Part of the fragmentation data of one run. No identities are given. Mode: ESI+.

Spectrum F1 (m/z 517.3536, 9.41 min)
Product m/z | height (%)
117.091 | 2
133.085 | 3
289.164 | 4
333.188 | 4
377.218 | 4
427.299 | 2
517.354 | 100

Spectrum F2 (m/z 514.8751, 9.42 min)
Product m/z | height (%)
313.191 | 73
333.195 | 85
377.215 | 100

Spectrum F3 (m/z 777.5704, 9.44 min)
Product m/z | height (%)
184.074 | 2
365.103 | 2
777.570 | 100

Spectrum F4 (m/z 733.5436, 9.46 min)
Product m/z | height (%)
365.105 | 1
733.544 | 100

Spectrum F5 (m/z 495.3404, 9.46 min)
Product m/z | height (%)
184.072 | 4
333.178 | 5
365.109 | 6
377.213 | 8
495.340 | 100

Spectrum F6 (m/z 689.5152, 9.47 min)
Product m/z | height (%)
184.074 | 9
365.108 | 3
575.503 | 2
689.518 | 100

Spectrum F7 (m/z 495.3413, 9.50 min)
Product m/z | height (%)
365.108 | 12
495.340 | 100

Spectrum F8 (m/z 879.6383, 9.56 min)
Product m/z | height (%)
80.948 | 1
89.062 | 1
184.077 | 1
365.103 | 5
366.112 | 1
423.310 | 1
876.082 | 1
879.638 | 100

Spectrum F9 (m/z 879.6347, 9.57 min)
Product m/z | height (%)
365.106 | 5
366.114 | 1
876.086 | 1
879.637 | 100

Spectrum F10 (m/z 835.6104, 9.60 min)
Product m/z | height (%)
85.101 | 1
177.112 | 1
184.072 | 1
285.274 | 1
365.106 | 2
573.484 | 1
575.496 | 1
832.063 | 1
832.559 | 1
832.676 | 1
833.553 | 1
835.612 | 100

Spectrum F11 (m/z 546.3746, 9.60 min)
Product m/z | height (%)
365.112 | 6
494.008 | 4
543.420 | 5
546.374 | 100

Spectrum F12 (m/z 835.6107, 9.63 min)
Product m/z | height (%)
184.073 | 5
365.104 | 5
573.484 | 1
575.501 | 1
653.557 | 1
832.069 | 3
832.554 | 2
835.611 | 100

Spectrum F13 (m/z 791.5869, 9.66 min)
Product m/z | height (%)
184.073 | 42
185.078 | 3
365.105 | 5
366.104 | 1
449.337 | 1
672.461 | 1
787.536 | 1
788.020 | 1
788.534 | 2
788.615 | 4
789.625 | 3
791.585 | 100

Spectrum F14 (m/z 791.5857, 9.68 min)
Product m/z | height (%)
86.097 | 1
125.000 | 1
184.074 | 62
185.078 | 3
365.108 | 5
603.537 | 1
605.557 | 1
647.603 | 1
788.032 | 2
788.544 | 2
788.614 | 5
789.537 | 1
789.626 | 3
791.585 | 100

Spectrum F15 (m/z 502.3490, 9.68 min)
Product m/z | height (%)
184.887 | 5
289.163 | 6
365.103 | 59
499.396 | 11
502.351 | 100

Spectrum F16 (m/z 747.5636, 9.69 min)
Product m/z | height (%)
184.075 | 4
365.106 | 5
603.533 | 4
604.531 | 3
605.544 | 1
747.557 | 100

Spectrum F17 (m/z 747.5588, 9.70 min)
Product m/z | height (%)
184.072 | 4
283.999 | 1
365.106 | 1
601.520 | 1
603.534 | 3
604.538 | 1
605.531 | 1
606.547 | 1
747.560 | 100

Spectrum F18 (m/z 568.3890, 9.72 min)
Product m/z | height (%)
282.277 | 5
365.108 | 7
377.205 | 6
568.386 | 100

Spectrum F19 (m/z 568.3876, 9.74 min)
Product m/z | height (%)
282.278 | 7
310.316 | 7
365.105 | 9
568.390 | 100

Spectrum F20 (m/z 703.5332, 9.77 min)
Product m/z | height (%)
163.066 | 1
184.073 | 2
365.105 | 14
366.109 | 2
451.373 | 2
452.385 | 1
602.528 | 2
603.532 | 2
604.528 | 1
703.534 | 100

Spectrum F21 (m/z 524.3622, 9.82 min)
Product m/z | height (%)
365.107 | 20
381.332 | 5
522.601 | 56
524.362 | 100

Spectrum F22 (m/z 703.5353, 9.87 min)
Product m/z | height (%)
184.075 | 3
203.051 | 1
365.106 | 25
366.115 | 2
602.523 | 2
603.532 | 4
604.532 | 1
605.551 | 2
699.982 | 2
700.491 | 1
703.533 | 100

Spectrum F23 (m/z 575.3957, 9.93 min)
Product m/z | height (%)
333.197 | 5
365.109 | 9
573.413 | 6
573.493 | 9
575.398 | 100

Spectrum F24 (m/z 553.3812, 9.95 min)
Product m/z | height (%)
282.282 | 4
296.262 | 5
365.104 | 13
550.629 | 18
551.635 | 8
553.383 | 100

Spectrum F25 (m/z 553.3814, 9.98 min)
Product m/z | height (%)
365.110 | 8
550.634 | 21
551.357 | 5
551.637 | 15
553.383 | 100

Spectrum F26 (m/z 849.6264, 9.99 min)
Product m/z | height (%)
184.064 | 3
270.278 | 3
288.290 | 2
365.109 | 20
366.111 | 3
508.510 | 15
509.512 | 5
526.451 | 2
526.520 | 18
527.525 | 7
660.603 | 6
661.604 | 6
846.070 | 3
846.554 | 2
849.629 | 100

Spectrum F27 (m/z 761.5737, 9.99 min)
Product m/z | height (%)
117.091 | 3
184.074 | 50
185.072 | 3
337.268 | 3
365.105 | 10
451.338 | 6
452.349 | 2
577.526 | 2
601.521 | 8
603.533 | 3
617.513 | 5
621.487 | 16
622.487 | 8
757.829 | 2
758.015 | 3
758.541 | 2
759.514 | 3
761.573 | 100

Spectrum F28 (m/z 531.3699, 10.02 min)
Product m/z | height (%)
203.056 | 3
365.041 | 3
365.107 | 100
366.111 | 13
377.212 | 3
431.277 | 7
487.341 | 5
529.404 | 7
531.369 | 80

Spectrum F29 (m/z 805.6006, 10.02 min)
Product m/z | height (%)
184.075 | 4
185.077 | 1
365.104 | 3
477.363 | 1
661.607 | 2
802.552 | 1
805.602 | 100

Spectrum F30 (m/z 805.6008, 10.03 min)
Product m/z | height (%)
146.982 | 2
184.076 | 6
365.107 | 11
366.110 | 3
660.608 | 2
661.604 | 4
805.602 | 100

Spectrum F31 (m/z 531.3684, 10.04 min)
Product m/z | height (%)
365.107 | 100
366.107 | 13
528.429 | 3
529.404 | 6
531.373 | 14

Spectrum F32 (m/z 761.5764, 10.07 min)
Product m/z | height (%)
117.089 | 1
133.084 | 1
175.133 | 2
184.073 | 20
185.074 | 1
365.104 | 4
602.529 | 1
617.512 | 4
618.508 | 2
621.486 | 3
622.491 | 2
758.570 | 1
759.504 | 1
761.574 | 100

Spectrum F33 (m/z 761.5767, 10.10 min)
Product m/z | height (%)
124.997 | 3
135.116 | 4
164.012 | 6
184.073 | 65
365.105 | 18
366.102 | 4
617.513 | 6
618.518 | 5
619.465 | 4
621.494 | 11
622.486 | 4
761.576 | 100

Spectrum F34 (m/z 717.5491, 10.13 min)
Product m/z | height (%)
184.073 | 6
239.242 | 2
263.236 | 2
282.280 | 3
365.107 | 9
538.520 | 3
539.523 | 2
575.501 | 11
576.503 | 3
577.519 | 3
599.506 | 11
600.505 | 5
601.512 | 3
603.523 | 2
621.482 | 7
622.484 | 3
623.497 | 3
717.548 | 100

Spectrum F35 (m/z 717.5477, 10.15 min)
Product m/z | height (%)
120.967 | 6
175.134 | 6
184.074 | 16
203.055 | 6
284.815 | 5
365.106 | 9
366.099 | 5
575.509 | 31
576.501 | 8
577.517 | 10
578.508 | 5
599.505 | 34
600.513 | 6
601.517 | 15
603.524 | 6
621.481 | 22
622.486 | 8
623.504 | 10
717.548 | 100

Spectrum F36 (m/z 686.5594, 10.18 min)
Product m/z | height (%)
145.052 | 2
163.062 | 6
184.073 | 8
236.238 | 3
238.254 | 11
239.258 | 2
250.253 | 100
251.228 | 2
251.257 | 19
264.271 | 11
265.274 | 2
268.264 | 15
269.269 | 2
325.114 | 2
365.101 | 6
476.480 | 2
488.484 | 8
489.480 | 3
490.504 | 3
506.491 | 13
507.499 | 9
668.544 | 9
669.554 | 4
683.443 | 4
683.783 | 7
684.123 | 5
684.471 | 6
684.973 | 9

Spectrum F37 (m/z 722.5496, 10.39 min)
Product m/z | height (%)
99.081 | 4
120.966 | 7
184.073 | 17
203.055 | 4
365.106 | 28
585.498 | 7
599.500 | 13
600.508 | 8
601.514 | 9
603.520 | 7
604.552 | 6
605.552 | 6
621.489 | 21
622.492 | 10
623.503 | 9
625.516 | 5
719.452 | 10
720.471 | 13
722.555 | 100

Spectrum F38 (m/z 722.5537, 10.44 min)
Product m/z | height (%)
120.968 | 1
184.073 | 3
203.054 | 1
365.101 | 2
599.498 | 1
600.509 | 1
601.521 | 1
602.523 | 1
603.533 | 1
621.486 | 2
622.487 | 1
623.505 | 1
625.518 | 1
664.457 | 1
719.478 | 1
720.470 | 1
722.553 | 100

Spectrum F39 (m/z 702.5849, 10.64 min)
Product m/z | height (%)
123.116 | 3
184.074 | 57
185.068 | 2
203.055 | 8
256.262 | 10
257.272 | 5
266.286 | 16
284.294 | 25
285.299 | 5
302.305 | 11
303.302 | 3
325.118 | 3
365.106 | 100
366.114 | 11
367.110 | 3
504.518 | 6
505.514 | 3
522.527 | 75
523.527 | 34
524.535 | 6
540.534 | 26
541.538 | 7
542.546 | 2
601.514 | 6
603.540 | 7
604.533 | 4
644.096 | 2
699.481 | 3

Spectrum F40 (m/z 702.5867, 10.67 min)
Product m/z | height (%)
109.102 | 3
184.074 | 44
185.079 | 3
203.052 | 8
256.266 | 3
266.282 | 4
284.295 | 7
302.305 | 4
365.032 | 3
365.105 | 100
366.108 | 12
522.523 | 23
523.527 | 10
540.531 | 9
541.541 | 3
601.521 | 8
602.531 | 3
603.536 | 9
604.542 | 3
699.474 | 2

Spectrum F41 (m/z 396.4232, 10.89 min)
Product m/z | height (%)
144.138 | 18
145.142 | 5
396.421 | 100

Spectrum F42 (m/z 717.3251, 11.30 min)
Product m/z | height (%)
109.101 | 2
195.088 | 3
271.189 | 4
272.192 | 3
355.283 | 3
365.104 | 7
383.319 | 3
439.379 | 9
440.380 | 4
461.365 | 5
549.414 | 100
550.418 | 31
551.421 | 7
573.489 | 12
574.489 | 5
599.504 | 3
621.489 | 3

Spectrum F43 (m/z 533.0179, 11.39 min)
Product m/z | height (%)
195.088 | 3
203.055 | 3
264.269 | 10
282.284 | 2
318.790 | 2
365.106 | 100
366.109 | 11
367.109 | 3
426.796 | 3
531.333 | 2
531.390 | 4
531.488 | 3

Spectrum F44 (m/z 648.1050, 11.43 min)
Product m/z | height (%)
135.005 | 9
365.103 | 16
493.426 | 5
535.436 | 7
648.105 | 100

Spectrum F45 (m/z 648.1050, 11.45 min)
Product m/z | height (%)
365.107 | 19
389.252 | 5
438.292 | 4
447.297 | 6
563.375 | 5
648.103 | 100

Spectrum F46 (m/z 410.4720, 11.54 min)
Product m/z | height (%)
410.472 | 100

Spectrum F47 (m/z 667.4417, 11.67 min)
Product m/z | height (%)
158.962 | 7
365.107 | 43
409.272 | 7
525.852 | 7
539.856 | 6
607.492 | 12
621.422 | 6
622.025 | 9
651.437 | 8
651.761 | 8
667.447 | 100

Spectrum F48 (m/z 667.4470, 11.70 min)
Product m/z | height (%)
365.105 | 39
366.103 | 6
554.374 | 4
621.423 | 5
651.442 | 6
667.449 | 100

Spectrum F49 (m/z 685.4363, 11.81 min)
Product m/z | height (%)
685.262 | 1
685.436 | 100

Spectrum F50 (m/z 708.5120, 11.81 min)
Product m/z | height (%)
363.173 | 1
365.104 | 8
366.109 | 1
383.148 | 2
439.205 | 11
440.209 | 4
495.267 | 60
496.272 | 24
497.274 | 4
551.328 | 91
552.244 | 1
552.335 | 35
553.336 | 9
577.441 | 3
578.445 | 1
607.259 | 1
607.391 | 100
608.280 | 1
608.396 | 46
609.398 | 10
663.454 | 81
664.457 | 44
665.454 | 8
705.460 | 2
705.799 | 2
708.507 | 3

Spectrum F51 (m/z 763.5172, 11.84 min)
Product m/z | height (%)
101.071 | 100
102.074 | 7
117.092 | 4
164.009 | 12
365.105 | 11
389.250 | 3
409.255 | 3
525.339 | 3
577.426 | 3
599.506 | 4
703.545 | 4
719.460 | 4
761.009 | 3
763.507 | 6

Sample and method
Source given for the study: food metagenome
Acquired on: maXis
Preparation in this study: Standard global foodomics ethanol extraction; C18 reversed-phase UHPLC; Bruker maXis Impact QTOF, positive polarity LC-MS/MS.
Sample: method: C18 RP-UHPLC, positive mode, Bruker maXis Impact; material: cow milk, local, not pasteurized, etc. 2 day old; extract: ethanol extraction; beverage category: milk_cow
Study: GFOP beverage
